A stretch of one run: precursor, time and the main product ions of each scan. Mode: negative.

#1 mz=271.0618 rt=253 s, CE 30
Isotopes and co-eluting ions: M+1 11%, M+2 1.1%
"mz","I"
"271.0617","73"
"139.0187","100"

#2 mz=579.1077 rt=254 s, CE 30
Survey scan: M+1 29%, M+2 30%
"mz","I"
"490.5271","27"
"439.4793","23"
"418.3773","25"
"271.0629","100"

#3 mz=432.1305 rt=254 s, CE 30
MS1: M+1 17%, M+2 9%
"mz","I"
"272.9103","35"
"160.0614","100"
"74.0250","28"
"60.9445","25"

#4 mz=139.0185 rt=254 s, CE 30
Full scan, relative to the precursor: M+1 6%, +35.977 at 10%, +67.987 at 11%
"mz","I"
"139.0185","100"
"129.0211","20"
"95.0164","56"
"93.9501","14"
"89.8938","14"
"86.9715","14"
"59.9163","14"

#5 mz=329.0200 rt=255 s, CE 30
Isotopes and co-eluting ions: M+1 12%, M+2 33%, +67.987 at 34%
"mz","I"
"329.0249","11"
"271.0618","100"
"186.8770","2"
"174.0330","2"
"142.0396","2"
"139.0184","52"
"123.0684","2"

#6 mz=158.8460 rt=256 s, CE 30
"mz","I"
"158.8460","100"
"92.9960","4"
"81.9250","4"
"76.0180","3"
"68.9958","4"

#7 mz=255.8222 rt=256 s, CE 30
"mz","I"
"255.8217","4"
"219.8452","100"
"217.8502","2"

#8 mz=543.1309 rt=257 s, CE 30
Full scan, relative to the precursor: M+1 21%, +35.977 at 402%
"mz","I"
"325.4473","8"
"291.4050","9"
"290.5208","9"
"278.6931","7"
"271.0616","100"
"211.3787","9"
"139.0185","40"
"109.7136","8"
"86.4848","8"
"51.5660","7"

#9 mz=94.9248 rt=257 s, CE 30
"mz","I"
"94.9252","100"
"80.2945","10"
"66.9058","10"

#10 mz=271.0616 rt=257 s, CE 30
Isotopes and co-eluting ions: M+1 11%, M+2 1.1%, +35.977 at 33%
"mz","I"
"271.0618","69"
"139.0185","100"
"95.0165","1"

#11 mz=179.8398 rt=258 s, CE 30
"mz","I"
"179.8402","87"
"144.8709","100"
"120.8963","5"
"99.9261","3"

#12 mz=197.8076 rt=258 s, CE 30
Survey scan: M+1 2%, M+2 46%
"mz","I"
"197.8075","71"
"162.8384","100"
"160.8415","35"

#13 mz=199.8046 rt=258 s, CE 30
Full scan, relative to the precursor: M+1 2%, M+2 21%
"mz","I"
"199.8045","100"
"164.8354","84"
"162.8384","91"

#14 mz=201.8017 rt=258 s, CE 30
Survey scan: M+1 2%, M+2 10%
"mz","I"
"201.8018","80"
"166.8327","31"
"164.8356","100"

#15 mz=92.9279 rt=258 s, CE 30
"mz","I"
"92.9281","100"
"87.9532","5"
"65.0144","5"
"51.9199","4"

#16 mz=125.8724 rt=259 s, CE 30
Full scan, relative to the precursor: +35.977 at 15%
"mz","I"
"125.8724","100"
"111.2073","14"
"101.8512","14"
"68.5105","12"
"64.4486","13"
"62.6628","13"
"62.6432","14"
"60.3439","12"
"58.4211","12"
"53.6380","12"
"51.5374","13"

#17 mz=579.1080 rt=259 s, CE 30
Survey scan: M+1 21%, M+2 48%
"mz","I"
"566.7789","32"
"410.2888","33"
"277.9638","28"
"271.0627","100"

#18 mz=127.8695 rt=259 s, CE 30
"mz","I"
"127.8701","100"
"106.1098","27"
"79.8639","26"
"76.0015","28"
"54.1251","24"

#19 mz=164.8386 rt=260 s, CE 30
"mz","I"
"164.8687","1"
"164.8358","100"

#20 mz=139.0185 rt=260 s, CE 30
"mz","I"
"139.0188","100"
"129.0215","27"
"111.0107","17"
"95.0166","48"
"56.0581","9"

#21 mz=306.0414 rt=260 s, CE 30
"mz","I"
"270.0647","100"
"248.9035","13"
"209.9566","25"
"143.0467","16"
"138.0216","53"
"132.0072","13"

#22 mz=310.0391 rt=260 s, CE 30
"mz","I"
"272.0649","100"
"230.1383","14"
"197.1731","14"
"163.0079","13"
"145.1134","14"
"140.0225","17"
"139.0189","30"
"109.0195","15"

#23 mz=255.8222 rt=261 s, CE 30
"mz","I"
"255.8219","3"
"219.8452","100"
"217.8496","2"

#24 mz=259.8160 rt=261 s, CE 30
"mz","I"
"259.8158","7"
"223.8393","62"
"221.8423","100"

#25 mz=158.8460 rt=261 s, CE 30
"mz","I"
"158.8459","100"
"120.9135","1"
"92.9956","2"
"68.9958","2"
"56.0243","1"

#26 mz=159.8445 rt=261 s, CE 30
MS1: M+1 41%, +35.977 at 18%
"mz","I"
"159.8444","100"
"116.0343","7"
"98.0247","10"
"74.0248","27"
"70.0298","4"

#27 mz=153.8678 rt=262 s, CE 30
"mz","I"
"153.8681","100"
"121.8553","3"
"114.7964","2"
"85.1601","3"
"77.9220","2"
"76.5949","2"
"62.6015","2"
"50.5577","2"

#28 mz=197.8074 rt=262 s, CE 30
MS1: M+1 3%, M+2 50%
"mz","I"
"197.8077","76"
"162.8387","100"
"160.8417","37"

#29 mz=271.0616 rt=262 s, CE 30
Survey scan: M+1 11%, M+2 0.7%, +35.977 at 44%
"mz","I"
"271.0619","69"
"139.0185","100"
"95.0165","1"

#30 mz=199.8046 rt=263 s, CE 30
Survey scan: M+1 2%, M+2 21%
"mz","I"
"199.8045","100"
"164.8354","83"
"162.8384","85"

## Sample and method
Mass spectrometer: Thermo Q Exactive HF hybrid Orbitrap
Study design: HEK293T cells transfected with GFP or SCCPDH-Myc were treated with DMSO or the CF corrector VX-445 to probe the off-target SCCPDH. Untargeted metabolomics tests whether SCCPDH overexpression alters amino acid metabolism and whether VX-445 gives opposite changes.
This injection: run type: pooled QC; chromatography: HILIC; XBridge BEH Amide (100 x 2.1mm,2.5um); material: HEK cells
Title: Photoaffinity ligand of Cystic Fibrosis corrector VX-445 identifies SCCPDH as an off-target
